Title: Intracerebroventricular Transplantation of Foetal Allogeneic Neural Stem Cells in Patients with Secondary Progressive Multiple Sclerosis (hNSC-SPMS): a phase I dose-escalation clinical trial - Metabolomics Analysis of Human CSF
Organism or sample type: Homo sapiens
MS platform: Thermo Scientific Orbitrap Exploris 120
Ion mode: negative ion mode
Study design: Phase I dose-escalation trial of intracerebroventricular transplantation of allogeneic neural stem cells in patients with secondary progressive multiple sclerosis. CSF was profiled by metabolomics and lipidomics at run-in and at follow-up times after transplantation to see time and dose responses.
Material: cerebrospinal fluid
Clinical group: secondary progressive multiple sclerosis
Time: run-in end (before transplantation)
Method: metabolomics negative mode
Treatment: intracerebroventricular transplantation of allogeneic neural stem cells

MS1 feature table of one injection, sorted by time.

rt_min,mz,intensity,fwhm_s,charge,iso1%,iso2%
2.30,356.0843,7.8e5,1,-,-,-
2.30,638.0346,6.2e5,1,-,-,-
2.30,929.1328,5.9e5,8,-,-,-
2.30,526.0911,4.8e5,1,-,-,-
2.30,523.0622,3.8e5,2,1,51,-
2.30,367.1253,3.8e5,1,-,-,-
2.30,439.1829,3.2e5,1,-,-,-
2.30,89.0420,2.6e5,1,-,-,-
2.30,846.6186,2.0e5,4,-,-,-
2.30,399.2751,2.0e5,1,-,-,-
2.30,745.1182,1.9e5,4,1,54,-
2.30,279.1637,1.4e5,3,-,-,-
2.30,161.9136,1.3e5,6,-,-,-
2.30,418.3253,1.2e5,4,-,-,-
2.30,957.1512,1.1e5,4,-,-,-
2.30,718.1238,8.4e4,2,-,-,-
2.30,271.2278,5.7e5,2,-,-,-
2.30,112.9881,3.1e5,14,-,-,-
2.30,512.0388,2.8e5,2,-,-,-
2.30,368.2173,1.4e5,4,-,-,-
2.30,116.9724,1.2e5,4,-,-,-
2.31,593.1224,7.2e5,3,-,-,-
2.31,662.0561,3.4e5,2,1,48,-
2.31,715.1259,3.4e5,3,-,-,-
2.31,666.1197,3.0e5,3,-,-,-
2.31,954.1231,1.8e5,3,-,-,-
2.31,100.9336,1.3e5,3,-,-,-
2.31,630.1432,1.1e5,2,-,-,-
2.31,255.0877,1.1e5,1,-,-,-
2.31,217.8539,1.5e5,6,-,-,-
2.31,66.0098,9.6e4,4,-,-,-
2.31,655.0682,8.9e4,4,-,-,-
2.31,501.4162,8.1e4,2,-,-,-
2.31,421.2990,7.9e4,4,-,-,-
2.32,269.2122,4.2e5,3,-,-,-
2.32,121.0295,9.8e4,4,-,-,-
2.32,372.2940,8.5e4,4,-,-,-
2.32,371.0658,1.2e6,2,1,23,-
2.32,628.1461,9.8e5,3,1,35,-
2.32,463.0590,8.8e5,3,1,32,21
2.32,595.1197,8.6e5,3,1,47,24
2.32,594.1226,3.1e5,4,-,-,-
2.32,197.1547,2.6e5,2,-,-,-
2.32,391.0194,2.0e5,3,-,-,-
2.32,716.1263,1.8e5,4,-,-,-
2.32,717.1243,1.5e5,4,-,-,-
2.32,617.1017,1.3e5,2,-,-,-
2.32,667.1187,1.1e5,1,-,-,-
2.32,685.1693,1.0e5,2,-,-,-
2.32,613.0756,1.0e5,2,-,-,-
2.32,378.2939,9.9e4,4,-,-,-
2.32,471.2637,9.0e4,2,-,-,-
2.32,729.1415,1.2e6,3,1,56,40
2.32,499.0721,1.2e6,1,1,35,-
2.32,445.0848,7.0e5,2,-,-,-
2.32,118.9328,5.9e5,6,-,-,-
2.32,401.1408,1.5e5,1,-,-,-
2.32,821.5659,1.1e5,3,-,-,-
2.32,534.3539,1.0e5,4,-,-,-
2.32,527.2534,9.5e4,4,-,-,-
2.32,579.3571,8.6e4,2,-,-,-
2.32,818.1584,8.2e4,4,-,-,-
2.32,155.8742,8.0e4,3,-,-,-
2.32,527.0912,8.0e4,1,-,-,-
2.32,715.1799,6.6e4,1,-,-,-
2.32,583.1014,6.4e4,2,-,-,-
2.33,669.1205,7.1e5,2,1,55,51
2.33,705.0972,5.5e5,3,1,55,64
2.33,946.1827,2.1e5,2,-,-,-
2.33,333.1381,2.0e5,2,-,-,-
2.33,732.1164,1.8e5,3,1,66,-
2.33,393.1592,1.2e5,1,-,-,-
2.33,450.2967,9.2e4,3,-,-,-
2.33,831.5950,8.4e4,4,-,-,-
2.33,345.1678,7.5e4,1,-,-,-
2.33,515.4500,4.9e5,1,-,-,-
2.33,429.3008,2.7e5,1,-,-,-
2.33,101.0244,2.0e5,11,-,-,-
2.33,405.2857,1.0e5,1,-,-,-
2.33,171.1027,9.9e4,4,-,-,-
2.33,474.3886,9.5e4,2,-,-,-
2.33,485.2711,8.2e4,4,-,-,-
2.33,525.0411,8.0e4,3,-,-,-
2.34,355.2490,1.6e5,2,-,-,-
2.34,157.1234,1.4e5,5,-,-,-
2.34,129.0557,1.2e5,5,-,-,-
2.34,451.2914,1.1e5,2,-,-,-
2.34,817.5791,8.0e4,3,-,-,-
2.34,266.1513,6.8e4,4,-,-,-
2.34,333.2284,1.0e6,1,-,-,-
2.34,509.0645,7.0e5,1,-,-,-
2.34,136.8632,5.2e5,5,-,-,-
2.34,487.0169,4.9e5,1,-,-,-
2.34,445.2391,4.6e5,8,-,-,-
2.34,82.9541,2.8e5,11,-,-,-
2.34,138.8601,1.3e5,3,-,-,-
2.34,793.5788,1.3e5,4,-,-,-
2.34,594.3758,9.7e4,4,-,-,-
2.35,376.0409,1.2e6,1,-,-,-
2.35,449.0977,8.4e5,1,1,30,-
2.35,413.0156,6.7e5,1,-,-,-
2.35,507.0310,6.2e5,1,-,-,-
2.35,357.0134,3.9e5,1,1,28,-
2.35,437.1277,3.8e5,1,-,-,-
2.35,68.9958,3.7e5,13,-,-,-
2.35,943.1838,3.5e5,2,1,80,96
2.35,377.0387,3.3e5,1,-,-,-
2.35,166.9937,3.2e5,6,-,-,-
2.35,437.0598,3.0e5,1,-,-,-
2.35,433.3169,2.9e5,1,-,-,-
2.35,435.0823,2.6e5,1,-,-,-
2.35,313.0421,1.2e5,2,-,-,-
2.35,435.0091,1.2e5,2,-,-,-
2.35,241.0721,1.2e5,2,-,-,-
2.35,241.2173,1.0e5,4,-,-,-
2.35,970.2024,9.8e4,3,-,-,-
2.35,659.0269,9.5e4,2,-,-,-
2.35,142.0203,8.8e4,3,-,-,-
2.35,371.0659,1.2e6,2,1,17,-
2.35,947.1815,1.5e5,3,-,-,-
2.35,903.5240,1.1e5,4,-,-,-
2.35,440.0692,9.7e4,2,-,-,-
2.35,561.4381,8.1e4,3,-,-,-
2.35,443.2588,6.7e4,3,-,-,-
2.35,221.8005,6.4e4,3,-,-,-
2.36,389.0401,3.2e5,4,1,29,-
2.36,125.9003,2.5e5,8,-,-,-
2.36,515.4502,6.5e5,1,-,-,-
2.36,515.0671,1.8e5,1,-,-,-
2.36,491.3596,1.7e5,2,-,-,-
2.36,327.0942,1.7e5,2,-,-,-
2.36,179.0562,1.1e5,2,-,-,-
2.36,821.1161,8.9e4,3,-,-,-
2.37,806.1349,4.8e5,2,1,80,48
2.37,307.1945,2.7e5,5,-,-,-
2.37,297.2436,2.2e5,4,-,-,-
2.37,789.1444,1.6e5,2,1,58,59
2.37,342.1728,1.3e5,3,-,-,-
2.37,653.0889,8.6e4,3,-,-,-
2.37,215.0328,8.4e4,3,-,-,-
2.37,140.9862,7.1e4,2,-,-,-
2.37,523.0621,1.1e6,1,1,33,22
2.37,559.0386,3.4e5,1,1,44,64
2.37,445.1126,1.8e5,1,-,-,-
2.37,493.0333,1.7e5,1,-,-,-
2.37,803.1600,1.6e5,2,1,63,-
2.37,417.2858,1.5e5,1,-,-,-
2.37,248.5817,1.1e5,5,-,-,-
2.37,468.9887,1.1e5,1,-,-,-
2.37,366.1678,8.5e4,3,-,-,-
2.37,455.2670,7.8e4,2,-,-,-
2.37,599.0600,4.8e5,1,-,-,-
2.37,635.0369,4.4e5,1,-,-,-
2.37,881.0825,1.1e5,5,-,-,-
2.37,649.1256,9.5e4,1,-,-,-
2.37,379.2443,6.9e4,4,-,-,-
2.38,409.2726,1.2e6,1,1,15,33
2.38,645.1302,4.5e5,3,1,60,77
2.38,512.3618,1.7e5,5,-,-,-
2.38,199.1704,1.3e5,2,-,-,-
2.38,670.1752,1.0e5,2,-,-,-
2.38,464.1130,9.1e4,2,-,-,-
2.38,80.9169,5.6e5,34,-,-,-
2.38,419.3017,4.7e5,2,-,-,-
2.38,649.0890,2.1e5,2,-,-,-
2.39,74.9908,9.5e5,1,-,-,-
2.39,519.1036,7.3e5,2,1,50,39
2.39,247.0440,7.1e5,1,-,-,-
2.39,300.0258,6.1e5,2,-,-,-
2.39,301.0233,5.4e5,2,-,-,-
2.39,359.0476,4.6e5,1,-,-,-
2.39,118.9183,3.7e5,18,-,-,-
2.39,282.9951,3.3e5,2,-,-,-
2.39,672.1495,2.2e5,2,1,42,-
2.39,379.2160,1.9e5,1,-,-,-
2.39,426.1877,1.8e5,5,-,-,-
2.39,135.9710,1.8e5,18,-,-,-
2.39,882.0837,1.4e5,1,-,-,-
2.39,163.0402,1.2e5,5,-,-,-
2.39,169.0344,8.6e5,1,-,-,-
2.39,226.0074,2.7e5,1,-,-,-
2.39,74.9900,2.4e5,2,-,-,-
2.39,393.1046,1.9e5,2,-,-,-
2.39,127.8973,1.8e5,4,-,-,-
2.39,293.1793,1.6e5,8,-,-,-
2.39,115.0037,1.5e5,4,-,-,-
2.40,409.2541,3.9e5,2,-,-,-
2.40,441.2630,2.0e5,9,-,-,-
2.40,535.4026,1.2e5,4,-,-,-
2.40,407.2569,1.1e6,1,-,-,-
2.40,595.1017,6.0e5,2,1,58,-
2.40,285.2435,2.0e5,2,-,-,-
2.40,823.1153,1.1e5,4,-,-,-
2.41,445.0847,7.7e5,1,-,-,-
2.41,389.2922,4.1e5,5,-,-,-
2.41,433.0664,1.2e6,2,-,-,-
2.41,503.0654,1.1e6,1,-,-,-
2.41,523.1165,1.0e6,1,-,-,-
2.41,302.0050,7.6e5,1,-,-,-
2.41,581.0314,7.3e5,1,-,-,-
